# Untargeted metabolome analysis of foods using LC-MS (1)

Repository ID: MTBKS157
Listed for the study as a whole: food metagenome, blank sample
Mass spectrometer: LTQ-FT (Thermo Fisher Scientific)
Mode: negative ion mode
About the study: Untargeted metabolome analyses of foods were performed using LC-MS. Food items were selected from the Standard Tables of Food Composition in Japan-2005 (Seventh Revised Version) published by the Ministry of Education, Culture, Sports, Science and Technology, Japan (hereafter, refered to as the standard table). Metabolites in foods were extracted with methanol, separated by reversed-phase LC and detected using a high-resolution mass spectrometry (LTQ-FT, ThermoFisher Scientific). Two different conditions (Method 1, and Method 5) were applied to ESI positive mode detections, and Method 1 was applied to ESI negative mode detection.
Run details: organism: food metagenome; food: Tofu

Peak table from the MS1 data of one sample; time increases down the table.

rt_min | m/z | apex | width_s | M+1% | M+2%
54.67 | 637.251 | 1.6e4 | 16 | 47 | -
54.67 | 1154.567 | 1.6e4 | 16 | 125 | -
54.71 | 1391.617 | 6.4e4 | 14 | 88 | -
54.71 | 1059.541 | 4.2e4 | 18 | 53 | -
54.71 | 1315.105 | 1.9e4 | 11 | 82 | -
54.74 | 1015.478 | 5.2e4 | 18 | 50 | -
54.74 | 1430.613 | 3.6e4 | 20 | - | -
54.74 | 809.362 | 3.4e4 | 16 | 41 | -
54.74 | 1292.043 | 2.7e4 | 11 | 102 | -
54.74 | 1393.133 | 2.0e4 | 13 | - | -
54.81 | 1089.517 | 2.0e4 | 18 | 55 | 21
54.81 | 1168.564 | 1.6e4 | 16 | 79 | -
54.85 | 690.559 | 2.4e4 | 33 | - | -
54.85 | 613.833 | 2.2e4 | 18 | - | -
54.85 | 1218.568 | 1.9e4 | 16 | 88 | -
54.85 | 789.205 | 1.8e4 | 69 | - | -
54.89 | 1429.610 | 4.6e4 | 20 | - | -
54.89 | 943.494 | 4.2e4 | 20 | 46 | -
54.89 | 1431.611 | 2.3e4 | 20 | - | -
54.93 | 1169.065 | 1.9e4 | 16 | 29 | -
54.97 | 591.137 | 5.4e4 | 30 | 30 | -
54.97 | 989.501 | 3.1e4 | 30 | 61 | -
54.97 | 646.286 | 2.5e4 | 16 | 67 | -
54.97 | 1193.560 | 2.3e4 | 23 | 104 | -
55.01 | 647.274 | 8.9e4 | 16 | 31 | -
55.01 | 1073.539 | 7.0e4 | 16 | 109 | -
55.01 | 1247.576 | 6.7e4 | 14 | 44 | 19
55.01 | 1004.459 | 2.5e4 | 18 | 45 | -
55.01 | 489.235 | 2.4e4 | 16 | 41 | -
55.01 | 1178.577 | 2.3e4 | 18 | 38 | -
55.05 | 1020.505 | 8.8e4 | 16 | 60 | 20
55.05 | 1102.542 | 3.6e4 | 12 | 126 | -
55.05 | 533.225 | 3.4e4 | 14 | 16 | -
55.05 | 690.545 | 2.5e4 | 16 | - | -
55.05 | 200.709 | 2.5e4 | 16 | - | -
55.05 | 613.820 | 2.4e4 | 41 | - | -
55.05 | 1025.497 | 2.2e4 | 14 | 51 | -
55.05 | 1066.532 | 2.2e4 | 12 | 120 | -
55.05 | 552.438 | 1.7e4 | 16 | - | -
55.05 | 1087.468 | 1.6e4 | 14 | 51 | -
55.09 | 1003.475 | 9.0e4 | 18 | 50 | 25
55.09 | 1135.560 | 6.3e4 | 14 | 58 | 23
55.09 | 1103.442 | 2.8e4 | 16 | 60 | 27
55.09 | 1436.773 | 2.6e4 | 12 | 188 | -
55.09 | 1089.553 | 1.8e4 | 16 | 63 | -
55.13 | 1178.080 | 4.8e4 | 20 | - | -
55.13 | 1003.456 | 4.6e4 | 24 | - | -
55.13 | 1175.520 | 3.6e4 | 24 | 119 | -
55.13 | 1194.063 | 2.7e4 | 22 | 53 | -
55.13 | 1059.506 | 2.0e4 | 20 | 64 | -
55.13 | 1146.571 | 1.6e4 | 11 | 95 | -
55.16 | 1204.574 | 5.4e4 | 11 | 138 | -
55.16 | 613.840 | 2.3e4 | 20 | - | -
55.16 | 1177.028 | 2.0e4 | 24 | - | -
55.16 | 1176.500 | 1.9e4 | 18 | - | -
55.16 | 1285.593 | 1.9e4 | 15 | 81 | -
55.16 | 789.213 | 1.8e4 | 11 | - | -
55.16 | 1439.640 | 1.7e4 | 13 | 82 | 36
55.16 | 552.455 | 1.6e4 | 16 | - | -
55.20 | 1331.599 | 7.5e4 | 15 | 69 | 29
55.20 | 1429.609 | 6.9e4 | 13 | 64 | 48
55.20 | 1424.143 | 3.8e4 | 13 | - | -
55.20 | 1393.704 | 1.9e4 | 10 | - | -
55.23 | 1422.636 | 4.0e4 | 13 | 180 | -
55.23 | 1365.134 | 3.4e4 | 9 | - | -
55.23 | 1339.614 | 3.4e4 | 10 | 157 | -
55.23 | 613.851 | 2.1e4 | 13 | - | -
55.23 | 1395.535 | 1.7e4 | 11 | 38 | -
55.26 | 1394.560 | 6.4e4 | 15 | 46 | 17
55.26 | 1058.533 | 2.7e4 | 22 | 117 | -
55.26 | 690.583 | 2.2e4 | 15 | - | -
55.26 | 789.235 | 1.7e4 | 11 | - | -
55.30 | 742.316 | 8.9e4 | 20 | 69 | -
55.30 | 973.504 | 7.5e4 | 20 | 53 | 19
55.30 | 927.498 | 7.0e4 | 18 | 51 | 15
55.30 | 1161.067 | 5.4e4 | 11 | 31 | -
55.30 | 987.484 | 2.5e4 | 20 | 52 | -
55.30 | 1183.566 | 1.8e4 | 21 | 131 | -
55.38 | 1245.592 | 1.9e4 | 17 | 68 | 41
55.41 | 1160.060 | 2.6e4 | 12 | - | -
55.46 | 1276.595 | 9.4e4 | 19 | 163 | -
55.46 | 579.274 | 2.6e4 | 19 | - | -
55.46 | 1299.598 | 1.7e4 | 17 | 134 | -
55.46 | 747.308 | 1.6e4 | 15 | 97 | -
55.50 | 1335.626 | 5.6e4 | 22 | 67 | 27
55.50 | 1495.621 | 3.2e4 | 17 | 83 | -
55.54 | 1019.508 | 3.9e4 | 28 | - | -
55.62 | 1385.637 | 6.4e4 | 14 | 169 | -
55.62 | 631.278 | 6.3e4 | 29 | 34 | -
55.62 | 1413.615 | 2.8e4 | 19 | 59 | 41
55.62 | 1043.510 | 2.1e4 | 14 | 61 | 21
55.66 | 1363.623 | 8.6e4 | 14 | 69 | 29
55.66 | 1378.142 | 6.9e4 | 14 | 222 | -
55.66 | 1017.494 | 4.7e4 | 17 | 52 | -
55.66 | 577.287 | 3.5e4 | 14 | 32 | -
55.66 | 591.136 | 2.8e4 | 29 | - | -
55.66 | 971.490 | 2.4e4 | 14 | 53 | -
55.66 | 533.297 | 2.0e4 | 17 | 26 | -
55.70 | 1043.546 | 1.9e4 | 25 | 60 | -
55.70 | 718.306 | 1.7e4 | 17 | 76 | -
